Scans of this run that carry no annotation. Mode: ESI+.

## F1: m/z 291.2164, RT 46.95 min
56.9370 (54), 59.0791 (21), 95.0631 (15), 104.9310 (18), 121.0070 (100), 123.0180 (23), 133.0131 (15), 135.1150 (14), 178.9661 (16), 197.0920 (44), 231.1050 (12), 245.2471 (18), 249.0690 (15), 273.0930 (26)

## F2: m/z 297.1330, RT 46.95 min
54.9440 (25), 57.0441 (18), 71.0630 (12), 72.9370 (26), 75.0980 (12), 81.0491 (14), 83.0320 (13), 91.0180 (26), 225.1761 (37), 226.0770 (14), 227.0240 (100), 229.0070 (12), 281.0900 (11), 282.9171 (19)

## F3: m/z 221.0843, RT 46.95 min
56.9180 (5), 72.9990 (29), 74.9830 (12), 89.0580 (4), 91.1111 (26), 92.9750 (11), 109.1260 (5), 121.0450 (4), 139.0500 (4), 148.9641 (100), 166.9371 (3), 177.1600 (5), 195.0820 (4), 209.0390 (9)

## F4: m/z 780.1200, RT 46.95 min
88.1190 (100), 146.8650 (25), 184.1421 (67), 487.8670 (21), 508.9001 (18), 515.0260 (42), 550.9330 (80), 557.1011 (25), 575.6220 (30), 582.9960 (32), 597.5670 (52), 720.1130 (27), 721.2471 (17), 721.6340 (43)

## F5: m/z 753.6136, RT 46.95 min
86.0990 (6), 184.1281 (100), 185.1400 (35), 186.0140 (14), 382.8470 (6), 424.7460 (4), 467.1790 (4), 551.0300 (4), 570.6100 (9)

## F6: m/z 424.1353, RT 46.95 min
71.0850 (5), 98.9790 (100), 100.9780 (8), 123.0390 (5), 133.1050 (15), 184.1631 (5), 239.1371 (11), 351.2030 (5), 352.0390 (9), 353.2581 (6), 353.6890 (28), 354.0500 (14), 356.2040 (6), 381.9550 (11)

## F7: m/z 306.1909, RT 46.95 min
54.9350 (4), 73.0101 (8), 88.1240 (47), 95.1001 (5), 97.1360 (4), 98.9800 (100), 113.0360 (7), 137.0521 (3), 164.9221 (4), 178.0031 (4), 218.0811 (3), 220.0660 (5), 242.8111 (4), 288.2511 (3)

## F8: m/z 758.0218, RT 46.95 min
184.1050 (100), 239.0780 (9), 299.0870 (38), 355.0260 (11), 356.8200 (18), 359.0730 (18), 384.6570 (28), 399.7341 (13), 414.9580 (15), 426.8410 (16), 468.7620 (29), 510.8770 (24), 526.0850 (12), 552.9741 (38)

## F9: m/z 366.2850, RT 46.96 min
56.9301 (100), 58.9840 (48), 88.0960 (79), 100.9910 (44), 102.0880 (12), 110.9720 (17), 114.9510 (13), 157.0670 (39), 263.8671 (15), 285.1700 (14), 306.1370 (15), 324.1301 (20), 348.0710 (11), 349.3210 (18)

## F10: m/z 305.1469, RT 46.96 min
56.9510 (18), 69.0090 (33), 70.9770 (25), 111.0900 (69), 112.0640 (46), 121.1430 (23), 160.9240 (23), 164.0231 (100), 216.9310 (18), 227.2351 (17), 244.9510 (19), 249.1060 (17), 259.2770 (40), 305.1471 (84)

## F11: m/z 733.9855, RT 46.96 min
102.1130 (100), 184.1211 (35), 385.0701 (16), 426.9600 (52), 441.8461 (29), 469.0131 (46), 510.7400 (73), 514.7921 (39), 542.8721 (47), 564.0640 (17), 564.8170 (16), 578.9050 (48), 579.2720 (24), 605.9720 (32)

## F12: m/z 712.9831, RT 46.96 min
353.7760 (25), 381.8361 (74), 395.9080 (22), 396.9490 (35), 422.8590 (19), 423.9290 (56), 438.6920 (54), 465.8500 (46), 507.9250 (100), 518.9210 (18), 539.9800 (24), 575.9661 (43), 588.9150 (21), 602.9450 (31)

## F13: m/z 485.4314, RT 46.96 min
58.9681 (100), 101.0531 (18), 102.0530 (83), 184.0271 (20), 202.0020 (35), 284.1181 (17), 355.8591 (14), 358.0410 (11), 373.3470 (12), 373.7921 (29), 386.9490 (11), 401.6640 (19), 402.0051 (24), 467.4270 (20)

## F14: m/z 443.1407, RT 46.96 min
56.9691 (7), 71.0540 (11), 121.0950 (5), 139.1360 (17), 185.1461 (27), 203.0670 (100), 222.0820 (3), 239.0960 (4), 240.0610 (3), 315.3180 (3)

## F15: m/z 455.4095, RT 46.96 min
56.9501 (23), 71.0711 (26), 102.0950 (82), 111.1151 (29), 115.1250 (18), 167.1591 (47), 213.1830 (18), 231.1680 (100), 291.1000 (20), 355.8371 (44), 357.7070 (62), 371.7400 (36), 385.7610 (32), 413.6521 (21)

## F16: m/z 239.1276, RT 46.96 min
44.9321 (28), 56.9950 (19), 58.9001 (9), 68.9820 (15), 73.0480 (50), 83.1190 (12), 89.0440 (26), 95.0820 (19), 102.1410 (30), 105.0140 (18), 108.9670 (11), 123.0261 (15), 137.0930 (9), 221.0990 (100)

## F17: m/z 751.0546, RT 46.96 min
102.0670 (100), 201.2010 (19), 231.9350 (12), 371.9411 (11), 382.7310 (10), 383.0991 (20), 388.0750 (13), 429.9040 (14), 495.6640 (12), 525.6770 (10), 551.1330 (11), 553.7440 (12), 581.4020 (13), 672.9210 (10)

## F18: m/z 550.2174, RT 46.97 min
221.0600 (6), 222.1061 (7), 226.9811 (5), 239.1650 (9), 240.0621 (13), 240.9200 (12), 242.0710 (5), 356.7000 (27), 357.1010 (13), 372.0940 (5), 384.7411 (100), 426.8701 (72), 468.8900 (43), 510.9410 (15)

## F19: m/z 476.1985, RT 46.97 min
142.1051 (100), 221.0260 (18), 225.0700 (25), 225.9331 (22), 226.9471 (30), 227.9411 (23), 240.0320 (20), 241.0440 (23), 241.9701 (20), 295.9850 (20), 297.9120 (19), 300.1410 (25), 300.9781 (28), 372.2000 (53)

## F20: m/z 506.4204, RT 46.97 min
60.0740 (4), 73.9980 (4), 88.0680 (100), 446.0491 (3)

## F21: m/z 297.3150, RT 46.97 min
54.9061 (36), 57.0201 (21), 69.0360 (12), 71.0100 (13), 72.9911 (28), 81.0671 (26), 83.0090 (13), 91.0520 (16), 97.0830 (15), 224.9870 (52), 225.9950 (12), 227.0500 (100), 228.9641 (11), 282.9910 (15)

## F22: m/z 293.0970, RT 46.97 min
56.9580 (11), 58.9090 (22), 81.0210 (7), 83.0661 (9), 95.0340 (7), 101.1180 (100), 123.0680 (71), 149.1060 (13), 190.9921 (7), 193.1111 (13), 197.0431 (7), 233.2250 (6), 237.2561 (7), 251.2440 (7)

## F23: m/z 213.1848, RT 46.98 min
54.9101 (83), 56.9980 (77), 66.9950 (34), 69.0471 (100), 81.0590 (47), 83.0720 (44), 95.1130 (39), 97.1020 (38), 99.0571 (71), 135.0121 (48), 141.1420 (34), 152.8971 (32), 157.0000 (45), 194.9731 (31)

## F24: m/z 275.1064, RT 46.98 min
56.9200 (69), 83.0311 (21), 88.8891 (29), 95.1300 (22), 107.0281 (26), 111.0681 (20), 121.0711 (31), 122.9911 (47), 149.1160 (35), 161.1140 (26), 197.0370 (100), 201.2361 (25), 214.9741 (52), 257.1620 (46)

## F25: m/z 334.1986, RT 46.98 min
66.9530 (9), 71.0481 (17), 73.9851 (11), 85.0540 (62), 102.0720 (18), 109.1420 (14), 121.0180 (34), 142.1481 (10), 149.0311 (100), 191.2141 (9), 193.2161 (9), 204.8650 (10), 233.0811 (11), 275.2550 (12)

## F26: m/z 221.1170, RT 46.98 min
56.9460 (6), 72.9700 (95), 74.0181 (56), 75.0391 (6), 87.0231 (7), 88.0700 (7), 91.0301 (100), 92.0770 (53), 104.9830 (6), 162.1290 (11), 166.0160 (7), 180.1221 (9), 207.0700 (5), 208.0250 (6)

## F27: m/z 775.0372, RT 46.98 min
314.3000 (45), 383.7280 (52), 425.9041 (40), 440.7560 (34), 467.8881 (71), 482.8061 (30), 509.8730 (100), 513.8340 (53), 525.8911 (24), 541.9050 (64), 551.8240 (20), 577.9730 (58), 605.0310 (44), 715.0850 (72)

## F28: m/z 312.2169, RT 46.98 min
56.9790 (64), 72.9961 (23), 74.0920 (17), 121.1070 (14), 149.1420 (15), 165.0271 (16), 221.1410 (34), 222.0181 (72), 225.0230 (32), 226.0850 (46), 239.1640 (29), 240.0670 (100), 249.1290 (51), 267.2570 (32)

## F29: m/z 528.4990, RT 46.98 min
102.1000 (100), 103.0730 (19), 104.1000 (23), 184.0850 (33), 511.4500 (7)

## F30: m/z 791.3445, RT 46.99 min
141.8390 (15), 184.0580 (100), 264.1710 (22), 315.3800 (66), 521.1860 (8), 521.6910 (8), 585.1240 (12), 632.7081 (12), 651.3920 (9), 651.7360 (12), 687.0490 (8), 762.5350 (13), 775.2640 (13), 780.4640 (9)

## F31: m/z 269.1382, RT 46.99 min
54.9160 (32), 55.9910 (11), 56.9180 (29), 69.0600 (6), 70.9610 (6), 81.0800 (5), 83.0950 (5), 99.0971 (100), 100.0701 (67), 158.0720 (21), 196.2310 (6), 209.8020 (5), 228.0011 (11), 251.9990 (6)

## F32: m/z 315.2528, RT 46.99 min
57.0120 (59), 71.0340 (63), 81.0421 (62), 91.0520 (33), 122.1380 (44), 139.1080 (76), 140.0560 (45), 149.8981 (32), 150.9401 (33), 185.9661 (30), 203.2121 (44), 204.1140 (100), 216.0410 (59), 227.0250 (89)

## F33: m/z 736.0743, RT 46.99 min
74.0730 (19), 88.0851 (19), 102.0180 (100), 383.7321 (12), 386.7700 (9), 399.7791 (8), 427.8151 (15), 443.7440 (9), 467.8130 (27), 509.9650 (9), 524.9450 (13), 551.8781 (23), 581.0270 (8), 618.9930 (16)

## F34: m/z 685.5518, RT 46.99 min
73.0260 (17), 137.1070 (7), 167.0221 (7), 225.1650 (17), 239.1020 (9), 269.8480 (7), 272.2690 (9), 355.1360 (11), 356.0561 (16), 358.9001 (26), 360.1810 (36), 429.0890 (16), 430.0490 (13), 570.5690 (100)

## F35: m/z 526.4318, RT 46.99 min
87.9161 (11), 100.1330 (100), 102.0520 (58), 133.0280 (30), 184.0811 (17), 202.1450 (13), 279.1220 (9), 284.0660 (13), 327.2370 (19), 375.7540 (26), 457.2980 (10), 476.4211 (16), 508.4720 (15), 521.6530 (9)

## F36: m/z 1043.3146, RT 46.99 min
356.7321 (24), 383.8620 (12), 384.3410 (11), 384.8781 (54), 426.6920 (26), 427.0950 (14), 441.8061 (12), 468.7031 (48), 483.8670 (12), 510.9370 (41), 525.0140 (15), 525.8461 (50), 552.9710 (100), 584.9840 (29)

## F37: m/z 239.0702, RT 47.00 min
44.9001 (34), 57.0140 (26), 69.0680 (9), 72.9720 (40), 81.0680 (12), 89.0180 (30), 90.9750 (43), 97.0651 (9), 102.1411 (38), 104.9730 (22), 123.0560 (11), 133.0680 (8), 148.9370 (6), 221.0730 (100)

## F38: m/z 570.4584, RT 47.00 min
69.0250 (37), 71.0850 (100), 81.0930 (86), 83.1070 (47), 85.0301 (43), 89.0691 (34), 95.0540 (82), 97.1090 (38), 111.1070 (36), 133.1270 (30), 135.1220 (33), 225.2111 (45), 272.2340 (74), 371.1911 (32)

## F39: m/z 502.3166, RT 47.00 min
72.9480 (10), 88.0620 (32), 89.0490 (14), 149.0900 (18), 167.0170 (19), 221.0691 (13), 239.0130 (11), 281.1211 (15), 299.0410 (100), 299.7650 (7), 344.8340 (13), 358.8200 (17), 359.1220 (9), 415.0760 (35)

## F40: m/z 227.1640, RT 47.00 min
54.9281 (100), 72.9931 (18), 83.0680 (48)

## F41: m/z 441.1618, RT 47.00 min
58.9700 (15), 60.0491 (6), 98.9710 (100), 100.0200 (40), 117.0640 (10), 233.2450 (5), 266.1681 (4), 352.2500 (7), 352.9331 (10), 353.2660 (11), 357.7860 (6), 371.9450 (18), 382.4540 (7), 424.4990 (4)

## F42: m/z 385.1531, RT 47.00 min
73.0641 (23), 148.9410 (39), 166.9900 (35), 221.1300 (17), 223.0161 (54), 225.0780 (66), 226.0871 (31), 227.0260 (100), 229.0160 (15), 239.0370 (29), 241.0461 (45), 297.0070 (17), 300.8020 (16), 301.1710 (25)

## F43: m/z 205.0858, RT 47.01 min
54.9851 (17), 56.9290 (23), 86.8840 (29), 88.0141 (17), 119.0071 (26), 133.0200 (42), 145.9630 (18), 148.9970 (24), 149.9680 (100), 160.0340 (51), 164.0290 (20), 177.8641 (32), 188.1130 (16), 191.0560 (43)

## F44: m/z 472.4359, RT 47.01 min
71.0060 (16), 88.1050 (60), 102.1240 (100), 201.9330 (16), 231.2061 (40), 290.1250 (11), 356.7990 (77), 358.8610 (18), 374.8201 (11), 384.8340 (14), 402.4841 (12), 402.9220 (16), 411.9760 (14), 454.3591 (13)

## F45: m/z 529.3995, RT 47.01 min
86.1191 (4), 102.1040 (100), 104.1140 (45), 184.1290 (40), 346.2160 (3), 511.4510 (10)

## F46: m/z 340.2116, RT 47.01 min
57.0000 (100), 59.0230 (34), 83.9770 (35), 99.9490 (33), 123.0621 (37), 148.9440 (34), 165.0790 (34), 193.0580 (34), 213.1411 (30), 226.9491 (43), 249.1661 (44), 284.0261 (31), 297.9821 (35), 323.3130 (31)

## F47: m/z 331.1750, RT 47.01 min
54.9370 (10), 56.9510 (9), 71.0011 (7), 72.9771 (7), 81.0390 (8), 92.1301 (7), 95.0221 (9), 99.0981 (100), 107.9690 (6), 117.0741 (7), 177.0990 (7), 228.9970 (18), 271.0450 (13), 313.2131 (8)

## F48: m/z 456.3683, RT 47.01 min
56.9911 (4), 73.9901 (16), 85.0940 (5), 88.0340 (12), 99.1241 (3), 101.0011 (3), 102.1050 (100), 123.1621 (4), 133.0780 (3), 168.2101 (4), 277.1890 (3), 356.9280 (6), 366.7021 (4), 439.5140 (3)

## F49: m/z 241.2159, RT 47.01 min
54.9000 (58), 56.8910 (100), 68.9480 (45), 71.0590 (38), 81.0411 (31), 83.0690 (28), 85.0920 (32), 97.1060 (68), 104.9790 (69), 139.0500 (26), 157.1240 (43), 185.0710 (36), 213.1110 (49), 223.0390 (61)

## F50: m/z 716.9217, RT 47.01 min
385.7730 (71), 426.7260 (23), 427.8150 (53), 441.5321 (20), 442.7350 (19), 469.7900 (66), 484.9471 (39), 510.9120 (24), 511.9410 (100), 522.7230 (33), 543.9531 (42), 564.8890 (31), 579.9821 (59), 607.0330 (78)

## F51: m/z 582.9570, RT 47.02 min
354.6920 (32), 370.8220 (4), 382.7810 (100), 397.8621 (10), 398.7760 (4), 424.4280 (7), 424.8830 (74), 440.9990 (5), 466.8890 (52), 508.8930 (35), 509.3900 (6), 524.1200 (5), 536.5500 (4), 551.0181 (23)

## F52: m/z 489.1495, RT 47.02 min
90.9550 (6), 105.0740 (16), 119.0380 (3), 123.0380 (20), 212.9500 (4), 284.1281 (4), 341.0251 (4), 376.8361 (6), 393.0850 (4), 400.7500 (8), 410.9751 (8), 418.9441 (16), 419.2540 (4), 489.1530 (100)

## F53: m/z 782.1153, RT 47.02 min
86.1110 (4), 88.1200 (31), 184.0401 (100), 468.8160 (5), 510.8481 (3), 553.0510 (19), 584.9111 (9), 588.9340 (3)

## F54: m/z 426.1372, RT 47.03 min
56.9280 (4), 85.0730 (5), 88.1150 (4), 101.0430 (23), 102.0480 (5), 141.9680 (6), 229.1310 (8), 271.1840 (10), 355.6841 (100), 357.4060 (6), 370.0300 (5), 383.7470 (22), 397.8450 (5), 409.1490 (7)

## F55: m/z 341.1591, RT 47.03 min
57.0620 (26), 71.0370 (18), 72.9621 (100), 73.9950 (28), 83.0950 (10), 85.0230 (8), 86.0811 (10), 91.0120 (68), 92.0520 (21), 98.9510 (69), 100.1261 (31), 102.0811 (11), 324.3980 (16), 326.0000 (40)

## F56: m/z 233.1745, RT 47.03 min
54.9030 (36), 56.9950 (100), 58.9650 (34), 93.0931 (35), 95.0290 (34), 104.9620 (33), 107.0900 (50), 135.0940 (31), 159.0520 (40), 163.0121 (42), 168.1030 (35), 187.0581 (43), 191.0910 (40), 215.0170 (55)

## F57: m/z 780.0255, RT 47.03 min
88.0960 (100), 102.1320 (26), 184.0681 (23), 466.6600 (13), 508.9341 (13), 514.8050 (22), 523.8200 (12), 546.9451 (16), 550.9200 (41), 567.8970 (12), 582.8000 (33), 583.1210 (36), 597.5630 (25), 719.9061 (12)

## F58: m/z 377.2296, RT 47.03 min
88.1051 (5), 102.1111 (100), 104.9100 (3), 128.8700 (4), 197.0711 (3), 223.0560 (4), 318.1121 (6), 336.2030 (17)

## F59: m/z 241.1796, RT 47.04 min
54.9831 (61), 57.0530 (100), 69.0660 (65), 83.0100 (48), 85.0880 (30), 93.0221 (32), 94.9840 (40), 105.1110 (60), 109.0740 (48), 111.0220 (30), 124.9921 (37), 135.0690 (30), 185.0520 (35), 223.0530 (91)

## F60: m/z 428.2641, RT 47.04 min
56.9790 (11), 71.0281 (18), 81.0720 (4), 121.0971 (12), 122.0720 (6), 139.0830 (28), 140.1160 (14), 185.1230 (26), 186.0941 (17), 203.1370 (100), 204.0380 (62)

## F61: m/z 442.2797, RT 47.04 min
59.0470 (28), 60.0101 (19), 86.9911 (5), 88.0981 (100), 99.0540 (75), 100.0800 (26), 102.1050 (44), 117.0611 (6), 141.9180 (5), 158.8840 (7), 216.1791 (5), 351.9890 (5), 353.0810 (28), 412.2330 (5)

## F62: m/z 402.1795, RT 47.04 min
99.0281 (100), 100.0270 (34), 167.0130 (18), 171.0100 (15), 221.0941 (29), 222.0540 (39), 225.0480 (60), 226.0390 (85), 239.1100 (50), 240.0630 (62), 295.0580 (16), 296.0951 (73), 300.0660 (20), 314.1210 (18)

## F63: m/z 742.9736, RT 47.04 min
184.1121 (13), 383.8590 (17), 411.8950 (14), 425.8290 (12), 426.7580 (28), 453.7120 (27), 495.7050 (24), 496.0890 (23), 510.8700 (79), 525.1230 (15), 537.0250 (15), 537.9191 (100), 619.6710 (24), 620.0820 (54)

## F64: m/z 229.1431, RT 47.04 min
54.8911 (11), 56.9820 (6), 69.0201 (25), 72.9570 (4), 82.9560 (5), 88.0970 (12), 95.0560 (6), 96.9911 (4), 100.0431 (100), 104.9520 (4), 114.0520 (21), 115.0820 (12), 142.0461 (5), 151.1151 (6)

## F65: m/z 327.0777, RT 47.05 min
56.9431 (12), 72.8980 (5), 91.0940 (6), 99.0390 (21), 102.0950 (9), 111.1260 (4), 154.0480 (4), 221.1090 (73), 225.0450 (41), 233.0140 (5), 234.0471 (7), 239.0851 (100), 239.7870 (4), 311.2921 (5)

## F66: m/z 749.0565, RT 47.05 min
88.0541 (100), 102.1190 (36), 184.0640 (6), 389.1470 (9), 423.7030 (6), 468.8580 (6), 483.9390 (12), 499.7160 (14), 516.9150 (7), 586.5730 (6), 625.4320 (6), 625.9550 (18), 648.6410 (5), 731.8110 (7)

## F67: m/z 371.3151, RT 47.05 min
72.9911 (70), 74.9310 (16), 91.0570 (65), 93.0870 (18), 111.0830 (14), 112.0451 (13), 128.9810 (21), 147.0270 (12), 186.9621 (14), 284.8840 (30), 286.9900 (100), 355.0500 (19), 357.1010 (44), 359.6950 (19)

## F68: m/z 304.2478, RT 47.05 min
55.0010 (6), 69.0800 (44), 70.9870 (7), 72.9141 (5), 82.9970 (8), 88.0080 (8), 94.9780 (5), 99.0630 (24), 111.0620 (100), 113.0291 (18), 173.8431 (4), 199.0000 (6), 215.2051 (11), 287.1790 (4)

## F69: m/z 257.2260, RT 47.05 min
55.0451 (59), 56.9010 (100), 68.9820 (51), 71.0510 (48), 81.0070 (30), 85.0851 (27), 89.0560 (31), 95.0960 (46), 109.0601 (52), 112.9990 (27), 121.0370 (29), 133.1080 (29), 141.9861 (48), 183.0400 (33)

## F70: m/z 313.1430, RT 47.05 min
54.9511 (35), 57.0501 (47), 71.0110 (30), 80.9801 (33), 91.0990 (59), 92.1030 (48), 93.1040 (27), 97.0720 (25), 121.0270 (51), 139.0870 (100), 148.9720 (56), 185.0620 (38), 203.0320 (80), 226.1580 (41)

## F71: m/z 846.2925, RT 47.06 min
73.0040 (26), 149.0121 (29), 221.0370 (57), 225.0280 (100), 239.0720 (62), 286.1490 (51), 295.0690 (35), 299.1380 (57), 335.9160 (19), 369.0840 (23), 547.8560 (34), 575.5350 (25), 701.3700 (23), 716.0211 (18)

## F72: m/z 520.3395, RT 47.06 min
59.9820 (15), 88.0270 (30), 104.0950 (41), 133.0420 (10), 148.9991 (13), 150.0620 (9), 184.0580 (100), 223.9481 (9), 264.2110 (15), 282.1880 (7), 299.0191 (18), 299.9321 (35), 416.0490 (19), 502.2820 (22)

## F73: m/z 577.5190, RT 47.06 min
70.9371 (8), 81.1020 (11), 83.0551 (9), 95.0630 (24), 97.0740 (9), 109.0331 (9), 111.0990 (3), 121.0381 (5), 135.1180 (5), 137.1000 (3), 239.2040 (5), 247.1261 (3), 265.2671 (11), 577.5231 (100)

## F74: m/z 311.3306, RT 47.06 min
68.9741 (5), 72.9810 (22), 83.0760 (5), 90.9980 (15), 97.0801 (3), 221.1010 (73), 225.0630 (39), 227.1581 (6), 238.0400 (3), 238.9971 (100)

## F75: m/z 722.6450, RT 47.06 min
74.0380 (100), 88.0270 (25), 102.0200 (9), 146.9681 (16), 427.1980 (9), 442.7760 (11), 536.9040 (10), 598.4820 (11), 598.9451 (17), 604.7040 (10), 607.2810 (9), 662.5081 (8), 677.0160 (8), 722.6540 (37)

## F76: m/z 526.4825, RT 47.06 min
89.0380 (40), 100.0820 (100), 102.0610 (80), 133.0800 (25), 202.1830 (21), 285.1060 (14), 302.1100 (14), 327.2981 (26), 375.7770 (24), 376.2211 (14), 399.8010 (14), 400.8390 (18), 401.2310 (14), 453.2740 (14)

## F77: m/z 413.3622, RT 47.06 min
56.9450 (63), 71.0560 (55), 85.0920 (44), 100.9810 (49), 111.0680 (100), 129.0190 (73), 189.0330 (44), 231.1640 (26), 295.1170 (22), 301.1301 (40), 355.7670 (25), 357.6660 (45), 358.0200 (46), 385.9220 (32)

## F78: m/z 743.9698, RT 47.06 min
384.7411 (24), 399.7531 (10), 412.8910 (45), 427.6780 (29), 454.9030 (42), 468.8030 (11), 469.7190 (14), 470.0240 (11), 496.8481 (57), 511.9200 (67), 525.8751 (17), 538.9430 (100), 578.8331 (17), 620.9000 (83)

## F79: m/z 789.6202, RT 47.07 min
86.0810 (6), 184.0491 (100), 185.0710 (17), 186.0260 (3)

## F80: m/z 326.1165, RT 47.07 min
57.0110 (16), 59.0140 (33), 69.0190 (5), 71.0860 (9), 88.0200 (4), 102.1021 (5), 117.0260 (8), 121.0380 (14), 167.9181 (4), 183.1300 (7), 242.0020 (100), 266.2071 (4), 284.0600 (5), 309.0611 (5)

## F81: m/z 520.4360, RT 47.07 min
74.0990 (8), 88.1130 (23), 89.0390 (10), 104.0301 (75), 184.0430 (100), 224.9991 (8), 264.2020 (11), 281.2310 (15), 299.1710 (11), 300.0040 (9), 382.9420 (11), 478.1020 (8), 493.0511 (11), 502.2910 (21)

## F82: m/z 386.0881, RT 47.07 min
72.9801 (20), 73.9720 (18), 91.0630 (14), 148.9450 (16), 150.0230 (14), 167.0961 (18), 221.0820 (22), 221.9960 (32), 225.0161 (60), 225.9420 (71), 239.1171 (22), 239.9921 (39), 300.2090 (24), 357.8140 (100)

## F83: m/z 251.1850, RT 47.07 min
56.9570 (46), 59.0231 (83), 59.9881 (29), 95.8710 (17), 102.1310 (24), 121.0950 (16), 140.1170 (17), 148.9210 (16), 149.9750 (28), 196.1330 (42), 206.1880 (17), 224.0690 (16), 234.1001 (53), 235.0591 (100)

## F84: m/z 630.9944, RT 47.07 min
356.7220 (100), 371.6740 (44), 373.0960 (11), 380.7050 (9), 398.8140 (47), 422.8570 (9), 440.8540 (19), 455.9460 (9), 483.0460 (16), 506.8611 (15), 521.3881 (9), 524.9180 (22), 549.0081 (15), 549.4320 (11)

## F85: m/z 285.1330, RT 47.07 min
54.8980 (19), 57.0390 (43), 62.9750 (18), 69.0410 (19), 71.0020 (26), 88.0060 (35), 98.9650 (64), 109.1430 (22), 142.1040 (70), 143.1130 (45), 144.0111 (45), 267.0440 (31), 269.0061 (100), 270.8650 (32)

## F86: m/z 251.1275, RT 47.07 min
58.9671 (100), 95.0630 (9), 98.9581 (28), 117.0980 (6), 120.0180 (6), 149.0091 (24), 153.0670 (7), 232.8961 (5), 233.2650 (4)

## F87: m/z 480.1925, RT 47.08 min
102.1040 (40), 141.9231 (100), 223.0971 (49), 225.0660 (45), 227.0931 (26), 239.0431 (45), 296.8980 (30), 298.0370 (37), 298.9810 (26), 299.3251 (29), 302.9321 (43), 367.7841 (30), 373.0400 (35), 420.1040 (25)

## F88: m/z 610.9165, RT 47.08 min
72.9771 (17), 221.1090 (17), 239.1110 (12), 284.9150 (14), 298.8580 (18), 299.1900 (14), 299.8940 (15), 355.0440 (97), 356.0450 (100), 372.9580 (12), 401.2201 (15), 416.0091 (12), 427.0770 (18), 510.8831 (36)

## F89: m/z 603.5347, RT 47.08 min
66.9970 (32), 71.0170 (18), 81.0601 (83), 83.0731 (48), 95.1231 (100), 97.0950 (44), 102.1290 (16), 111.0461 (23), 121.1210 (31), 123.1340 (31), 135.0130 (32), 149.0840 (18), 265.2430 (42), 428.7220 (26)

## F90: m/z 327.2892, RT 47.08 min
56.9551 (13), 95.1200 (10), 99.0051 (100), 152.9841 (22), 175.0790 (15), 215.0210 (9), 228.1650 (9), 229.1200 (10), 232.8870 (29), 233.2171 (15), 241.9030 (8), 250.8230 (9), 251.1350 (12), 309.1460 (9)

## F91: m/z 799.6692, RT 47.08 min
102.0770 (5), 125.0670 (7), 142.0510 (12), 184.0430 (100), 185.1771 (6), 799.6611 (12)

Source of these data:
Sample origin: Homo sapiens
Acquired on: Orbitrap Eclipse
Method: MS/MS in quadrupole linear ion trap
Material: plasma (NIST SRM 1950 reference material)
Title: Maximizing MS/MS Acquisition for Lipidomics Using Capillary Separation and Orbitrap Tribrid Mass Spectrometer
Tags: lipidomics, nanoLC, tribrid instrument
